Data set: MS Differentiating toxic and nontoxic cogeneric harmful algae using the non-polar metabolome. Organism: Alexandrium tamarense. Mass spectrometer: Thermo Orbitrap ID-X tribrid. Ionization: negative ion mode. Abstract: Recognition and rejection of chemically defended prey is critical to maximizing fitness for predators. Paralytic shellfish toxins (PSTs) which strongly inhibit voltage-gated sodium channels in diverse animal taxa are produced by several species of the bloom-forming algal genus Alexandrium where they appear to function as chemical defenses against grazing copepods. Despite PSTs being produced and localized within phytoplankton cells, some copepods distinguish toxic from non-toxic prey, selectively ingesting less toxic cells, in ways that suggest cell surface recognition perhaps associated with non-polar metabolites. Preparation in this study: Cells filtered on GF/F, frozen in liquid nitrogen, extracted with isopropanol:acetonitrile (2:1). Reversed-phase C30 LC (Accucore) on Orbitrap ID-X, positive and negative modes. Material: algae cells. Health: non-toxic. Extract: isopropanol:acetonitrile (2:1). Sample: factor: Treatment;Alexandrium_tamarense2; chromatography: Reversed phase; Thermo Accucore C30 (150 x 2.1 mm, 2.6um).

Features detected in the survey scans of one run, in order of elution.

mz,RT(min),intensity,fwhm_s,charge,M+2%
825.566,4.87,4.7e5,4,1,33
1301.975,4.87,3.1e5,4,1,31
248.961,4.87,3.1e5,11,-,-
719.502,4.87,1.4e5,4,-,-
949.572,4.87,1.4e5,4,1,-
785.536,4.88,5.8e5,4,1,-
829.544,4.88,4.2e5,4,1,-
775.508,4.88,3.0e5,6,1,29
1013.550,4.90,3.3e5,6,1,34
750.529,4.91,4.2e5,6,1,-
606.510,4.92,2.2e5,14,1,-
810.276,4.93,4.0e5,4,1,-
156.981,4.93,1.7e5,6,-,-
624.520,4.94,4.5e5,4,1,-
159.975,4.94,3.1e5,10,-,-
749.492,4.94,1.4e5,6,-,-
1201.942,4.95,2.5e5,4,1,23
609.473,4.96,2.1e5,4,-,-
721.468,4.96,1.8e5,7,1,-
666.531,4.96,1.6e5,6,-,-
715.496,4.96,1.4e5,6,1,-
652.484,4.97,8.9e5,4,-,-
829.522,4.97,1.8e5,5,1,-
1285.763,4.97,1.6e5,5,1,38
1175.630,4.98,2.3e5,10,1,46
699.476,4.99,5.7e5,5,1,38
627.465,4.99,3.7e5,5,1,-
593.587,4.99,2.1e5,8,-,-
692.547,4.99,2.1e5,4,1,-
308.998,4.99,1.5e5,27,-,-
870.548,4.99,1.4e5,7,1,-
855.537,4.99,8.5e5,6,1,15
709.505,4.99,6.8e5,6,1,11
683.489,4.99,4.2e5,6,-,-
673.460,4.99,3.0e5,6,1,35
791.652,4.99,2.4e5,5,1,22
654.531,4.99,1.6e5,5,1,-
830.637,4.99,1.6e5,5,1,-
923.525,5.00,2.7e5,6,1,-
703.563,5.00,1.8e5,5,1,-
843.672,5.01,2.1e5,6,1,-
823.482,5.01,2.0e5,6,1,-
629.500,5.01,1.7e5,7,-,-
622.586,5.02,7.3e5,13,1,-
563.504,5.02,5.1e5,9,-,-
726.500,5.02,3.8e5,6,-,-
955.667,5.02,3.8e5,5,1,-
523.474,5.02,3.6e5,12,-,-
752.516,5.02,3.2e5,6,-,-
684.492,5.03,2.1e5,7,-,-
341.004,5.03,1.6e5,41,-,-
663.630,5.04,4.0e5,12,1,23
999.535,5.04,2.0e5,7,-,-
582.461,5.04,1.9e5,4,-,-
814.561,5.05,3.0e5,5,1,-
524.478,5.05,1.7e5,8,-,-
945.662,5.05,1.4e5,6,-,-
564.507,5.06,2.3e5,9,-,-
259.002,5.06,1.6e5,19,-,-
706.563,5.07,3.3e5,6,1,-
675.630,5.07,2.6e5,8,1,-
1013.550,5.07,2.3e5,4,1,-
1000.538,5.07,1.6e5,8,-,-
731.692,5.07,1.5e5,14,1,-
685.469,5.07,1.4e5,5,-,-
733.708,5.07,1.4e5,19,-,-
716.524,5.08,3.0e5,7,1,-
677.584,5.08,3.0e5,6,1,-
1069.663,5.08,2.9e5,4,1,-
662.617,5.08,2.9e5,11,-,-
1025.551,5.08,1.6e5,5,1,-
771.484,5.09,5.6e5,7,1,17
1301.974,5.09,4.5e5,5,1,36
493.463,5.09,3.6e5,5,1,-
1273.981,5.09,2.9e5,3,1,47
1051.585,5.09,1.7e5,4,-,-
681.531,5.09,1.7e5,4,1,-
1050.582,5.09,1.6e5,5,-,-
1005.683,5.10,6.9e5,4,1,29
248.961,5.10,3.9e5,9,-,-
773.467,5.10,2.1e5,6,-,-
770.487,5.10,1.9e5,6,-,-
651.520,5.10,1.8e5,4,-,-
818.592,5.11,2.2e5,5,1,-
698.540,5.11,1.5e5,4,1,-
801.565,5.11,5.1e5,6,1,-
607.603,5.11,3.9e5,6,1,-
789.625,5.11,3.8e5,7,-,-
1173.292,5.11,3.3e5,4,1,91
771.589,5.11,2.0e5,7,1,-
397.889,5.11,1.4e5,18,-,-
649.454,5.12,9.7e5,4,1,12
685.505,5.12,4.4e5,4,1,-
639.484,5.12,2.5e5,10,1,-
703.599,5.12,2.2e5,5,1,-
981.524,5.13,4.0e5,5,1,20
299.099,5.13,3.6e5,29,-,-
844.608,5.13,2.7e5,5,1,-
675.476,5.13,1.8e5,4,1,36
1327.990,5.13,1.7e5,4,1,-
799.483,5.13,1.5e5,4,1,-
728.516,5.14,5.1e5,4,-,-
720.659,5.14,3.3e5,18,-,-
797.499,5.14,2.1e5,5,1,-
790.629,5.14,1.9e5,6,-,-
779.652,5.15,5.2e5,4,1,12
735.651,5.15,1.7e5,13,-,-
811.552,5.16,4.5e5,7,1,-
1080.698,5.17,2.2e5,4,1,26
801.523,5.17,2.0e5,6,1,37
805.668,5.18,4.6e5,6,1,19
855.559,5.18,3.7e5,4,1,-
759.551,5.18,1.6e5,4,1,-
653.480,5.19,7.3e5,4,1,-
719.656,5.19,6.6e5,19,-,-
652.484,5.19,2.1e5,4,-,-
695.452,5.19,1.4e5,3,-,-
323.013,5.19,1.4e5,16,-,-
626.468,5.20,1.5e5,4,-,-
613.331,5.20,1.5e5,5,2,-
627.464,5.21,6.3e5,4,1,9
1227.670,5.21,5.9e5,5,1,35
853.554,5.21,2.3e5,5,-,-
785.566,5.22,7.5e5,4,1,13
749.534,5.22,4.1e5,4,1,-
695.503,5.22,2.9e5,4,1,-
649.513,5.22,2.2e5,4,1,-
753.555,5.22,1.8e5,4,1,-
584.525,5.23,4.8e5,4,1,-
571.497,5.23,3.3e5,3,1,31
800.553,5.23,2.5e5,4,-,-
1253.974,5.24,5.7e5,5,1,46
577.520,5.24,3.3e5,14,1,-
537.490,5.24,3.0e5,14,1,-
781.563,5.24,2.9e5,10,1,-
509.495,5.24,2.6e5,7,1,74
1050.582,5.24,2.1e5,3,1,-
689.645,5.24,1.8e5,12,1,-
983.539,5.24,5.0e5,5,1,36
625.460,5.24,3.4e5,4,-,-
741.579,5.24,3.0e5,4,1,-
523.511,5.24,2.9e5,6,1,-
845.630,5.24,1.8e5,6,1,-
521.495,5.24,1.7e5,8,1,-
638.536,5.24,1.5e5,4,-,-
1225.981,5.25,4.8e5,3,1,30
665.500,5.25,4.0e5,4,1,-
1014.509,5.25,2.5e5,4,1,-
1035.643,5.25,1.9e5,5,1,-
667.515,5.25,1.7e5,4,-,-
255.233,5.25,1.7e5,4,-,-
535.511,5.25,1.5e5,4,-,-
761.667,5.25,1.4e5,9,-,-
507.479,5.26,4.4e5,5,1,-
1279.973,5.26,3.1e5,4,1,42
563.504,5.26,3.0e5,5,1,-
855.636,5.26,2.4e5,6,-,-
856.639,5.26,2.2e5,4,-,-
858.548,5.26,2.2e5,4,-,-
706.563,5.26,2.1e5,4,1,-
1252.977,5.26,1.7e5,6,-,-
764.581,5.26,1.6e5,6,-,-
565.520,5.26,1.5e5,7,-,-
736.535,5.27,6.6e5,4,1,10
658.518,5.27,4.6e5,4,1,38
1490.057,5.27,2.7e5,3,1,58
622.541,5.27,2.4e5,3,1,-
580.494,5.27,1.8e5,5,-,-
747.484,5.28,6.9e5,7,1,14
782.525,5.28,5.9e5,6,1,-
746.487,5.28,2.2e5,7,-,-
767.594,5.28,1.8e5,4,1,-
1577.078,5.29,4.9e5,4,1,100
1699.092,5.30,2.1e5,6,1,82
1837.065,5.30,1.5e5,4,1,87
943.501,5.31,7.2e5,4,1,41
1725.108,5.31,5.0e5,4,1,84
628.552,5.31,2.6e5,7,1,-
1542.023,5.31,2.3e5,3,1,-
173.436,5.31,2.1e5,3,-,-
1570.037,5.32,7.6e5,3,1,72
951.514,5.32,7.2e5,7,1,-
1067.507,5.32,4.5e5,3,1,28
1132.826,5.32,2.3e5,5,1,-
1089.505,5.32,1.4e5,6,1,-
971.523,5.32,1.4e5,3,-,-
997.518,5.32,1.4e5,5,-,-
830.592,5.33,1.9e5,4,-,-
705.512,5.34,9.5e5,4,1,12
884.564,5.34,4.6e5,4,1,-
704.516,5.34,3.0e5,4,-,-
773.500,5.34,1.8e5,3,-,-
664.309,5.34,1.6e5,4,-,-
1696.084,5.35,2.4e5,3,1,74
1479.042,5.35,2.4e5,3,1,69
1517.058,5.35,2.3e5,3,1,-
173.435,5.35,2.0e5,9,-,-
801.565,5.35,3.0e5,5,1,-
781.563,5.35,2.5e5,5,-,-
598.497,5.35,1.7e5,3,-,-
831.559,5.35,1.6e5,3,1,-
1095.679,5.35,1.6e5,3,-,-
722.503,5.35,1.5e5,4,-,-
694.563,5.36,8.7e5,3,1,-
787.552,5.36,5.9e5,4,1,-
1354.006,5.36,2.9e5,5,1,48
691.661,5.36,2.8e5,9,-,-
856.608,5.36,2.3e5,4,1,-
676.513,5.36,1.7e5,4,1,-
684.487,5.36,1.6e5,3,-,-
560.481,5.36,1.6e5,5,1,-
800.626,5.37,5.8e5,6,1,15
905.652,5.37,4.8e5,6,1,19
775.558,5.37,4.0e5,4,1,-
1380.004,5.37,2.3e5,4,1,32
675.476,5.38,9.6e5,5,1,39
900.658,5.38,7.2e5,5,1,20
667.515,5.38,2.2e5,4,1,-
796.503,5.38,2.0e5,6,-,-
797.499,5.39,6.6e5,6,1,18
779.725,5.39,5.2e5,8,1,-
1121.934,5.39,4.4e5,4,1,40
1067.597,5.39,2.0e5,6,-,-
694.524,5.39,1.8e5,5,-,-
799.482,5.40,6.9e5,6,1,-
255.233,5.40,2.9e5,5,-,-
703.497,5.40,1.9e5,9,-,-
929.493,5.40,1.4e5,5,-,-
527.433,5.41,1.6e5,4,-,-
1037.511,5.42,5.0e5,5,1,41
869.561,5.42,4.3e5,6,1,-
991.505,5.42,3.2e5,7,1,33
507.443,5.42,2.3e5,7,1,-
959.496,5.42,2.1e5,4,1,40
1894.053,5.42,1.7e5,4,1,-
1406.955,5.42,1.6e5,3,-,-
1041.582,5.43,9.0e5,7,-,-
577.519,5.43,2.5e5,6,-,-
1609.055,5.43,2.0e5,4,-,-
947.678,5.43,2.0e5,11,1,-
923.508,5.43,1.6e5,4,-,-
1352.028,5.44,7.9e5,4,1,46
844.595,5.44,3.7e5,3,1,-
897.662,5.44,2.1e5,8,1,-
619.603,5.44,1.7e5,10,1,-
674.536,5.44,1.5e5,7,1,-
765.483,5.44,1.5e5,3,-,-
691.599,5.45,9.0e5,6,1,17
791.545,5.45,3.2e5,4,1,32
1007.865,5.45,2.9e5,4,1,-
1148.953,5.45,1.4e5,4,1,-
1042.584,5.46,8.5e5,7,1,13
1305.899,5.46,2.1e5,4,1,84
509.458,5.46,1.4e5,4,-,-
701.492,5.47,9.3e5,6,1,41
1378.044,5.47,9.0e5,4,1,60
1289.905,5.47,7.5e5,4,1,45
825.498,5.47,5.8e5,7,1,21
952.547,5.47,5.4e5,10,1,21
1033.881,5.47,5.4e5,4,1,34
367.358,5.47,4.4e5,6,1,-
913.534,5.47,3.2e5,5,1,-
986.540,5.47,2.6e5,7,1,-
173.435,5.47,2.3e5,4,-,-
1295.889,5.47,1.8e5,4,-,-
858.595,5.47,1.7e5,4,1,-
900.621,5.47,1.7e5,5,1,-
467.284,5.47,5.0e5,4,1,-
1634.067,5.47,2.6e5,3,1,-
1762.094,5.47,1.6e5,4,1,109
789.625,5.47,1.5e5,5,-,-
717.615,5.48,6.5e5,5,1,17
537.490,5.48,2.3e5,9,-,-
1273.874,5.49,4.4e5,4,1,60
577.520,5.49,4.0e5,7,1,-
1618.037,5.49,3.4e5,4,1,86
537.526,5.49,2.3e5,4,-,-
1432.036,5.49,1.4e5,5,1,-
1504.091,5.50,2.9e5,4,1,54
823.515,5.50,2.9e5,5,1,-
689.645,5.50,2.1e5,21,1,-
1406.038,5.50,2.0e5,3,1,56
579.535,5.50,1.7e5,11,-,-
827.539,5.51,7.0e5,5,1,29
707.656,5.51,5.0e5,8,1,15
523.511,5.51,2.3e5,23,-,-
691.660,5.51,1.8e5,3,-,-
1744.082,5.51,1.5e5,3,1,72
1630.138,5.51,1.5e5,3,1,-
706.644,5.51,1.5e5,13,-,-
951.545,5.52,3.5e5,4,-,-
880.579,5.52,3.4e5,5,-,-
521.495,5.52,2.9e5,13,-,-
248.961,5.52,2.3e5,4,-,-
595.542,5.52,2.3e5,7,1,-
858.623,5.52,1.4e5,4,1,-
821.630,5.53,1.6e5,7,-,-
694.563,5.54,6.3e5,6,-,-
858.548,5.54,1.7e5,4,1,-
345.104,5.55,1.6e5,10,-,-
1609.147,5.55,1.4e5,3,1,60
884.564,5.56,9.5e5,6,-,-
695.566,5.58,2.7e5,6,-,-
799.582,5.58,1.7e5,4,1,-
885.567,5.59,4.9e5,6,1,-
1009.555,5.59,4.7e5,6,1,25
697.468,5.59,3.6e5,3,1,-
745.599,5.59,1.9e5,4,1,-
823.609,5.59,1.5e5,5,1,-
691.500,5.59,5.9e5,4,1,-
719.594,5.59,2.7e5,5,1,18
831.543,5.59,2.5e5,6,1,-
777.698,5.59,2.0e5,25,-,-
507.479,5.59,1.8e5,9,1,-
645.495,5.59,1.7e5,5,-,-
593.551,5.59,1.4e5,9,-,-
1077.741,5.59,1.4e5,8,-,-
1153.942,5.60,7.1e5,3,1,35
789.565,5.60,6.6e5,4,1,-
856.608,5.60,6.4e5,4,1,-
585.473,5.60,4.7e5,4,1,-
787.594,5.60,4.5e5,4,1,14
745.610,5.60,3.3e5,4,1,-
1179.941,5.60,2.6e5,3,1,-
757.562,5.60,2.5e5,4,1,-
1097.694,5.60,2.3e5,5,1,-
1152.946,5.60,2.0e5,3,-,-
957.683,5.60,1.7e5,4,1,-
677.572,5.60,1.5e5,4,1,-
672.534,5.61,1.4e5,3,-,-
773.620,5.62,2.1e5,3,1,-
1088.664,5.62,1.9e5,6,1,-
805.729,5.62,1.6e5,13,-,-
1724.268,5.62,1.4e5,3,1,-
684.569,5.63,5.5e5,6,-,-
1179.959,5.63,2.7e5,4,1,42
610.541,5.63,2.2e5,6,1,-
997.693,5.63,1.9e5,4,-,-
882.655,5.63,1.7e5,6,-,-
1018.513,5.63,1.6e5,4,1,-
1206.960,5.63,1.6e5,2,-,-
815.641,5.63,1.5e5,9,1,-
657.531,5.63,1.4e5,4,-,-
535.474,5.64,4.0e5,5,1,-
591.535,5.64,2.6e5,9,1,-
805.620,5.65,4.3e5,5,1,21
942.660,5.65,2.7e5,7,1,35
1860.381,5.66,3.7e5,4,1,103
881.652,5.66,3.0e5,6,-,-
733.672,5.66,2.6e5,22,-,-
1121.694,5.66,2.3e5,6,1,45
1011.571,5.66,2.0e5,4,-,-
761.703,5.66,1.9e5,16,-,-
847.538,5.66,1.7e5,5,1,-
691.661,5.67,3.2e5,8,-,-
987.490,5.67,2.8e5,4,1,55
551.506,5.67,2.5e5,10,-,-
1231.973,5.67,2.3e5,4,1,-
1118.500,5.67,2.2e5,4,-,-
733.610,5.67,2.2e5,4,1,-
1177.981,5.67,1.9e5,4,1,-
535.511,5.67,1.5e5,7,1,-
1205.974,5.68,4.7e5,4,1,35
721.672,5.68,2.8e5,10,1,-
981.524,5.68,2.4e5,8,1,-
747.687,5.68,2.3e5,14,1,23
759.626,5.68,2.2e5,4,1,-
841.656,5.68,1.6e5,8,1,-
1006.002,5.69,9.6e5,6,1,23
703.661,5.69,4.9e5,5,1,-
691.599,5.69,4.7e5,5,1,16
705.677,5.69,4.3e5,4,1,-
735.687,5.69,3.3e5,5,1,-
847.646,5.69,3.2e5,5,1,-
691.552,5.69,2.3e5,3,1,-
993.560,5.69,2.3e5,4,1,-
661.505,5.69,2.1e5,4,1,-
775.719,5.69,1.6e5,7,-,-
907.668,5.69,1.4e5,3,1,-
750.550,5.69,1.4e5,8,-,-
745.578,5.70,6.9e5,4,1,18
737.536,5.70,5.1e5,4,1,-
293.176,5.70,3.9e5,23,-,-
807.578,5.70,3.4e5,4,1,-
708.578,5.70,3.3e5,4,1,-
751.584,5.70,3.2e5,4,1,-
692.664,5.70,1.8e5,7,-,-
955.535,5.70,1.6e5,3,-,-
1218.039,5.70,1.6e5,3,1,-
705.512,5.71,5.3e5,4,1,-
595.542,5.71,4.2e5,4,1,-
593.487,5.71,3.0e5,4,1,-
1032.018,5.71,2.5e5,3,1,-
1247.310,5.71,2.4e5,3,1,72
969.561,5.71,2.1e5,3,1,31
763.682,5.71,2.0e5,23,-,-
1018.530,5.71,2.0e5,3,1,-
687.520,5.71,1.8e5,4,-,-
515.472,5.71,6.1e5,4,1,29
781.543,5.71,2.7e5,6,1,-
